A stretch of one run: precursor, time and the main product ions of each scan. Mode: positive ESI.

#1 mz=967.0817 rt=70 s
	(205.0976 10)
	(259.9397 10)
	(279.9045 10)
	(319.9384 10)
	(339.9676 11)
	(411.9879 10)
	(467.6865 9)
	(492.8645 13)
	(505.1191 11)
	(625.0806 12)
	(768.6306 10)
	(838.1385 10)
	(922.0131 100)
	(923.0123 37)

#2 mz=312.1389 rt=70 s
	(114.0364 21)
	(158.0829 23)
	(160.0400 100)
	(176.0702 30)
	(176.0945 97)
	(188.0692 27)
	(204.0962 44)
	(204.1153 20)
	(220.0398 26)
	(221.1327 21)
	(229.0993 21)
	(246.1189 18)
	(263.1537 44)
	(299.1260 19)

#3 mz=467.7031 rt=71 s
	(176.0950 64)
	(218.1049 23)
	(221.1246 50)
	(245.1291 22)
	(246.1205 47)
	(263.1456 60)
	(379.1748 42)
	(407.1918 30)
	(438.2104 29)
	(439.2193 21)
	(458.6918 100)
	(459.1887 98)
	(459.6941 30)
	(460.1863 23)

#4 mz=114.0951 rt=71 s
	(94.4670 16)
	(114.0912 100)

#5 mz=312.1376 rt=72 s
	(101.0264 8)
	(114.0381 18)
	(140.0662 6)
	(158.0812 7)
	(160.0443 100)
	(176.0933 96)
	(177.0942 6)
	(186.0887 17)
	(204.0972 10)
	(221.1228 9)
	(246.1140 8)
	(263.1458 31)
	(299.1254 12)
	(312.1333 22)

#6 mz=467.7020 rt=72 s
	(176.0914 23)
	(186.0911 15)
	(204.1008 10)
	(221.1272 10)
	(246.1143 11)
	(263.1446 39)
	(320.1339 9)
	(373.1373 9)
	(379.1712 13)
	(421.1871 12)
	(438.2026 9)
	(458.6927 100)
	(459.1902 39)
	(460.1834 17)

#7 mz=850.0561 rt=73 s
	(188.0746 19)
	(205.1000 18)
	(227.0776 58)
	(228.0835 16)
	(316.9705 17)
	(523.9431 17)
	(644.0067 16)
	(657.2067 23)
	(669.6655 18)
	(719.2421 16)
	(807.9449 19)
	(808.0021 100)
	(808.9927 27)
	(850.0491 51)

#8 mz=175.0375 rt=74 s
	(158.9610 27)
	(175.0338 100)

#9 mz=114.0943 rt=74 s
	(95.0454 12)
	(96.0819 19)
	(114.0917 100)

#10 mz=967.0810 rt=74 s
	(430.0411 9)
	(451.9689 13)
	(460.2045 12)
	(509.8770 15)
	(563.9668 13)
	(589.0795 10)
	(601.1077 11)
	(654.2126 12)
	(784.5320 8)
	(787.1023 10)
	(789.9940 10)
	(853.2443 9)
	(922.0161 100)
	(923.0155 32)

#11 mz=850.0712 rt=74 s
	(130.0649 9)
	(291.9431 9)
	(293.0710 11)
	(299.9273 10)
	(456.0460 11)
	(490.0994 18)
	(542.0192 9)
	(544.9468 11)
	(629.8784 9)
	(649.9470 9)
	(675.9633 10)
	(808.0054 100)
	(808.9957 18)
	(850.0721 30)

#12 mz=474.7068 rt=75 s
	(128.0714 27)
	(139.0710 21)
	(176.0941 100)
	(179.9497 21)
	(188.0799 27)
	(206.0970 24)
	(206.9691 26)
	(246.1124 29)
	(263.1458 23)
	(320.1335 25)
	(343.0735 23)
	(421.1677 27)
	(458.6820 93)
	(459.2034 47)

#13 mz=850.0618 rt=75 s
	(216.0161 21)
	(229.9292 14)
	(299.9208 21)
	(356.9496 15)
	(431.9441 18)
	(536.0115 19)
	(564.9409 13)
	(644.0046 17)
	(655.9841 25)
	(688.9899 17)
	(790.9905 21)
	(808.0039 100)
	(808.9971 20)
	(809.9741 14)

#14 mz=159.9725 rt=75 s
	(89.0588 28)
	(106.9407 28)
	(113.9644 23)
	(114.0651 3)
	(159.9697 100)

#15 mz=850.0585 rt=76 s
	(155.9822 12)
	(203.0507 17)
	(225.1081 13)
	(263.1480 12)
	(375.1998 12)
	(411.9298 15)
	(441.9803 12)
	(533.9444 14)
	(589.1352 16)
	(644.0106 15)
	(675.9637 28)
	(807.9944 100)
	(809.0130 22)
	(850.0534 39)

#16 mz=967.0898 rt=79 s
	(277.0797 12)
	(305.1352 11)
	(341.9372 11)
	(347.9380 13)
	(453.9629 12)
	(473.1094 12)
	(479.1295 12)
	(545.9380 13)
	(582.8649 14)
	(714.5825 10)
	(812.0615 12)
	(922.0060 100)
	(923.0055 19)
	(923.9985 14)

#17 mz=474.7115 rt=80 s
	(99.0478 26)
	(160.0443 31)
	(176.0912 56)
	(186.0913 24)
	(246.1191 32)
	(263.1456 51)
	(274.1310 27)
	(302.1287 55)
	(354.0441 23)
	(421.1861 31)
	(438.1996 32)
	(451.0005 24)
	(458.6892 100)
	(459.1894 65)

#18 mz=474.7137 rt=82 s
	(158.0759 30)
	(160.0408 23)
	(176.0934 72)
	(177.0919 26)
	(186.0892 28)
	(221.1209 35)
	(246.1180 52)
	(263.1479 53)
	(290.1286 22)
	(320.1303 19)
	(379.1830 33)
	(438.2054 26)
	(458.6892 100)
	(459.1874 37)

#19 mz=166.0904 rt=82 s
	(102.9724 100)
	(120.0784 99)
	(120.0906 98)
	(121.0851 51)
	(125.9658 88)
	(130.9565 12)
	(139.0557 65)
	(148.0496 55)
	(149.0615 64)

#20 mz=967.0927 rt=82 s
	(176.0345 11)
	(181.0359 10)
	(197.1031 11)
	(217.0872 8)
	(393.0274 14)
	(401.4054 11)
	(483.9865 11)
	(572.9119 13)
	(661.8458 13)
	(767.8154 9)
	(789.9713 9)
	(875.4825 12)
	(922.0172 100)
	(923.0328 26)

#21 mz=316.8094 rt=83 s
	(114.0366 24)
	(158.0827 30)
	(160.0438 100)
	(176.0942 98)
	(177.0906 24)
	(185.0821 24)
	(186.0992 20)
	(221.1210 21)
	(221.1426 29)
	(228.1382 18)
	(229.0863 18)
	(246.1219 18)
	(263.1429 54)
	(310.7890 31)

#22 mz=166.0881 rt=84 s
	(84.9585 28)
	(85.0757 12)
	(108.0415 20)
	(120.0788 100)
	(121.0808 21)
	(123.0433 19)
	(124.0890 41)
	(130.9725 17)
	(135.0468 31)
	(138.0586 17)
	(150.0473 17)
	(159.0349 16)

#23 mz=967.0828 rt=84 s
	(321.9245 9)
	(382.8994 13)
	(582.2672 12)
	(598.8683 9)
	(655.9605 15)
	(677.8652 13)
	(709.7676 11)
	(722.7493 14)
	(773.3911 17)
	(790.0050 12)
	(922.0089 100)
	(923.0128 19)
	(923.0329 20)
	(924.0782 10)

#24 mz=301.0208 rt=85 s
	(176.0981 23)
	(181.0872 27)
	(185.0885 30)
	(186.0877 33)
	(205.1220 24)
	(220.9896 31)
	(221.0561 100)
	(223.0546 44)
	(223.0857 12)
	(227.2079 22)
	(240.9319 4)
	(263.1387 17)
	(283.0490 21)

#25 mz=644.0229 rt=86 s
	(251.9624 10)
	(256.8675 7)
	(274.9993 7)
	(305.1369 7)
	(383.0482 8)
	(410.8130 4)
	(421.1934 5)
	(442.9030 9)
	(505.9083 9)
	(539.6378 16)
	(542.6797 9)
	(563.0638 9)
	(622.0272 5)
	(644.0137 100)

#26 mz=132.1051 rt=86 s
	(86.0991 35)
	(113.9671 62)
	(132.1050 100)

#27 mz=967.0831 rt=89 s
	(98.9771 12)
	(248.9189 12)
	(310.9909 16)
	(347.1855 11)
	(353.1003 20)
	(464.9490 13)
	(515.8323 15)
	(546.9203 15)
	(594.5457 23)
	(677.9920 14)
	(922.0093 100)
	(923.0089 51)
	(924.0085 11)
	(925.0220 11)

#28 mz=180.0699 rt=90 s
	(105.0333 100)
	(106.0394 13)
	(123.0797 15)

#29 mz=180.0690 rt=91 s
	(95.0515 7)
	(105.0331 100)
	(105.1375 2)
	(106.0360 7)
	(119.9518 8)
	(132.9746 5)
	(134.0623 10)
	(157.9744 7)
	(162.9888 7)
	(180.0667 40)

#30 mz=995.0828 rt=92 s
	(239.1280 10)
	(311.0396 11)
	(341.9051 11)
	(341.9357 9)
	(350.9589 10)
	(453.9536 10)
	(657.9510 12)
	(693.8246 13)
	(790.0552 10)
	(817.4476 14)
	(875.9855 14)
	(922.0107 100)
	(922.1069 14)
	(923.0171 19)

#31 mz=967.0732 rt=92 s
	(228.9096 10)
	(284.1216 10)
	(645.0411 11)
	(679.9633 8)
	(695.9644 12)
	(710.8876 13)
	(791.0103 18)
	(843.9955 15)
	(846.0860 11)
	(922.0352 100)
	(922.1069 9)
	(923.0292 32)
	(924.0279 10)
	(965.1760 9)

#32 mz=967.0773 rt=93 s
	(249.0821 21)
	(252.8348 15)
	(316.0396 20)
	(337.2098 13)
	(535.5466 25)
	(582.9141 12)
	(771.8107 16)
	(825.0898 16)
	(854.9183 13)
	(872.9670 13)
	(921.8668 21)
	(921.9975 100)
	(923.0298 37)
	(924.0308 17)

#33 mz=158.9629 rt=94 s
	(97.0440 36)
	(110.8917 17)
	(111.0921 6)
	(113.9685 47)
	(128.9500 100)
	(130.0635 22)
	(132.0985 39)
	(140.0307 35)
	(141.9561 81)
	(146.9574 26)

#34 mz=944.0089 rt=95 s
	(175.0289 67)
	(203.0515 63)
	(252.9869 82)
	(390.8892 60)
	(425.9723 100)
	(597.1418 75)
	(607.7582 79)
	(629.8375 75)
	(639.8517 55)
	(731.9844 56)
	(794.9547 55)
	(808.1658 54)
	(879.8624 57)
	(906.0561 70)

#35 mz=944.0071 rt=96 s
	(256.1144 41)
	(369.0964 33)
	(393.9461 52)
	(405.9213 37)
	(547.1392 100)
	(607.5967 23)
	(641.8960 43)
	(684.0443 32)
	(747.5302 23)
	(786.5623 66)
	(892.4290 63)
	(903.2643 44)
	(910.4456 39)
	(923.8876 31)

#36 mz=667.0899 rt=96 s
	(248.9241 12)
	(269.8874 8)
	(333.9502 12)
	(373.9549 9)
	(418.9771 6)
	(455.9909 7)
	(473.9110 7)
	(478.0999 11)
	(506.9677 7)
	(511.7002 10)
	(520.2432 6)
	(602.0387 7)
	(622.0305 100)
	(623.0375 31)

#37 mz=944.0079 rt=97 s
	(203.0546 74)
	(209.0330 73)
	(524.8596 62)
	(545.9141 68)
	(600.2781 79)
	(668.1262 85)
	(697.4526 100)
	(709.8298 37)
	(723.9836 73)
	(731.4374 85)
	(745.4495 79)
	(760.8698 49)
	(906.2997 56)
	(929.0547 50)

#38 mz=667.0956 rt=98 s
	(168.9782 13)
	(187.0035 7)
	(224.0253 9)
	(274.9361 14)
	(332.9659 8)
	(333.9506 7)
	(350.0466 12)
	(395.0046 11)
	(455.9925 13)
	(457.8882 7)
	(475.9937 7)
	(540.0030 15)
	(557.0593 7)
	(622.0345 100)

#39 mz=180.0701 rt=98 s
	(97.0670 13)
	(104.9568 15)
	(105.0331 100)
	(106.0367 15)
	(161.9660 9)
	(162.0560 6)

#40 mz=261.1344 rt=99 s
	(143.0140 100)
	(145.0909 89)
	(147.9703 47)
	(155.9709 75)
	(215.0538 48)
	(231.9857 58)
	(242.2144 19)
	(242.9771 67)

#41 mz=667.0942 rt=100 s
	(212.9115 14)
	(267.9536 14)
	(274.9343 13)
	(415.9785 18)
	(416.9668 12)
	(435.9970 12)
	(441.4963 15)
	(540.0077 21)
	(549.0070 15)
	(558.0116 17)
	(563.1584 16)
	(585.0867 13)
	(622.0297 100)
	(623.0392 21)

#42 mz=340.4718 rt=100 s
	(132.0571 31)
	(160.0432 61)
	(175.0625 31)
	(176.0901 55)
	(186.0914 40)
	(202.0521 29)
	(203.0854 43)
	(204.1008 32)
	(205.1163 30)
	(209.1119 30)
	(245.1506 44)
	(263.1497 100)
	(270.1000 31)
	(336.0759 31)

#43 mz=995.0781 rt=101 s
	(186.0704 12)
	(331.0204 9)
	(411.9314 14)
	(453.9366 14)
	(541.9841 10)
	(565.9648 15)
	(650.9525 9)
	(655.9548 12)
	(661.9377 10)
	(789.9846 14)
	(814.9746 11)
	(882.7066 10)
	(922.0002 100)
	(923.0283 14)

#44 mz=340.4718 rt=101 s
	(87.0285 12)
	(110.0624 11)
	(114.0383 47)
	(122.0658 12)
	(141.0811 12)
	(160.0429 100)
	(176.0933 29)
	(189.0714 12)
	(190.0523 23)
	(204.0979 24)
	(220.0457 11)
	(246.1231 16)
	(263.1412 43)
	(276.0405 11)

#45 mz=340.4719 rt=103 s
	(86.0601 7)
	(98.0605 7)
	(114.0400 9)
	(158.0785 10)
	(160.0425 100)
	(176.0666 9)
	(176.0918 51)
	(190.0504 13)
	(217.0571 7)
	(230.0627 6)
	(263.1450 27)
	(264.1520 9)
	(287.7952 8)
	(299.1295 11)

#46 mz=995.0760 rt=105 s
	(85.0640 9)
	(282.9294 11)
	(478.9041 10)
	(516.9496 12)
	(545.0471 7)
	(549.1861 7)
	(566.9686 7)
	(612.9883 10)
	(739.8973 10)
	(789.9697 8)
	(791.0327 7)
	(874.3607 8)
	(922.0224 100)
	(923.0035 49)

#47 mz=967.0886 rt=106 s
	(319.9651 13)
	(329.1412 11)
	(349.0143 12)
	(485.0096 11)
	(498.8644 15)
	(526.8725 9)
	(644.0336 12)
	(687.7800 12)
	(717.7584 13)
	(731.1151 10)
	(889.6751 14)
	(922.0220 100)
	(922.1265 13)
	(923.0028 22)

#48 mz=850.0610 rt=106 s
	(167.9348 13)
	(236.9665 12)
	(256.9700 16)
	(257.9259 12)
	(343.0617 17)
	(355.1012 13)
	(391.1464 15)
	(450.9301 15)
	(675.9767 16)
	(676.9689 14)
	(807.9911 100)
	(809.0142 28)
	(810.7065 18)
	(847.0919 14)

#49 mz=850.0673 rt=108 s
	(250.9164 15)
	(319.9370 9)
	(324.9276 10)
	(346.9685 11)
	(354.9727 14)
	(368.9492 10)
	(382.8708 12)
	(563.9904 19)
	(584.9708 13)
	(624.7932 10)
	(676.0062 26)
	(808.0011 100)
	(808.9924 29)
	(850.0551 33)

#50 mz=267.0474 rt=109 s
	(111.9678 14)
	(112.9513 17)
	(122.0767 20)
	(152.0693 46)
	(182.0266 27)
	(184.9902 16)
	(185.1374 17)
	(208.0999 17)
	(220.0977 15)
	(229.1455 14)
	(244.0313 100)
	(246.0697 14)
	(247.2424 23)
	(265.1682 17)

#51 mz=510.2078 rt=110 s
	(138.0397 51)
	(172.8620 86)
	(203.1115 100)
	(263.1444 78)
	(268.0508 73)
	(311.9541 60)
	(355.1826 52)
	(421.0244 71)
	(421.1905 97)
	(423.1349 54)
	(431.1982 94)
	(460.8786 61)
	(467.1306 65)
	(490.1832 68)

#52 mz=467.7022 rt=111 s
	(145.0586 30)
	(159.0867 47)
	(160.0459 65)
	(176.0898 42)
	(177.0989 35)
	(202.0229 37)
	(224.0310 32)
	(263.1454 54)
	(265.1453 35)
	(335.1053 61)
	(407.1854 61)
	(426.1977 41)
	(458.6854 82)
	(459.1874 100)

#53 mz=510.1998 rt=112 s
	(142.0821 55)
	(176.0851 100)
	(204.0971 47)
	(206.0400 55)
	(244.8722 43)
	(263.1444 82)
	(289.0856 58)
	(302.1329 47)
	(423.1459 59)
	(438.2134 41)
	(443.7130 49)
	(461.8895 43)
	(491.0946 67)
	(493.0171 39)

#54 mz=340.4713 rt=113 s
	(86.0647 6)
	(114.0357 7)
	(132.0093 10)
	(158.0826 6)
	(160.0433 100)
	(161.0475 7)
	(176.0915 49)
	(204.1037 10)
	(229.0964 8)
	(230.0461 11)
	(246.1171 15)
	(263.1470 26)
	(299.1272 6)
	(335.0993 7)

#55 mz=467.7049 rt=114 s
	(144.0671 20)
	(160.0406 100)
	(176.0855 22)
	(199.0000 20)
	(221.1279 23)
	(246.1134 25)
	(263.1441 34)
	(307.9977 18)
	(362.1010 18)
	(422.1566 18)
	(458.6873 75)
	(459.1740 35)
	(460.9620 23)
	(465.2097 19)

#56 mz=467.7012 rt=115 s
	(114.0364 70)
	(160.0405 95)
	(203.0905 34)
	(204.0740 35)
	(231.1542 46)
	(246.1203 47)
	(247.1269 29)
	(263.1391 87)
	(320.1340 41)
	(329.9914 37)
	(351.1602 78)
	(355.1840 37)
	(376.9706 34)
	(458.6813 100)

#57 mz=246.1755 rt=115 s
	(113.1016 58)
	(140.0188 47)
	(173.0002 37)
	(187.0203 44)
	(187.0945 63)
	(207.0890 39)
	(227.1328 31)
	(227.9751 44)
	(228.0577 100)

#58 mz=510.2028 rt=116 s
	(100.0767 11)
	(176.0927 99)
	(186.0881 32)
	(218.1014 17)
	(221.1247 14)
	(228.1112 15)
	(246.1221 35)
	(263.1476 100)
	(302.1236 19)
	(405.1425 13)
	(423.1529 18)
	(430.6769 13)
	(438.2082 51)
	(439.2038 13)

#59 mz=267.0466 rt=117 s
	(111.9900 17)
	(113.9704 24)
	(122.0712 21)
	(129.9573 18)
	(129.9954 27)
	(131.9697 15)
	(142.9816 15)
	(147.9752 16)
	(150.9656 14)
	(179.1089 35)
	(209.1109 19)
	(217.0965 17)
	(223.0428 17)
	(244.0269 100)

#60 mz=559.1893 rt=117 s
	(88.0224 23)
	(158.0758 31)
	(176.0957 33)
	(186.0889 27)
	(261.1227 23)
	(263.1415 99)
	(284.1379 34)
	(379.1269 30)
	(385.9698 32)
	(428.8621 23)
	(510.1939 81)
	(510.6973 100)
	(511.2063 52)
	(512.1960 39)

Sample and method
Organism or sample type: Homo sapiens
Mass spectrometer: maXis
Preparation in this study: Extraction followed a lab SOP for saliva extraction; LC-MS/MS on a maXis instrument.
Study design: Cultures of human cells and their media were analysed by LC-MS on a maXis instrument.
Run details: method: maXis; material: cell culture
Dataset: Human cell cultures
Keywords: cell cultures, media
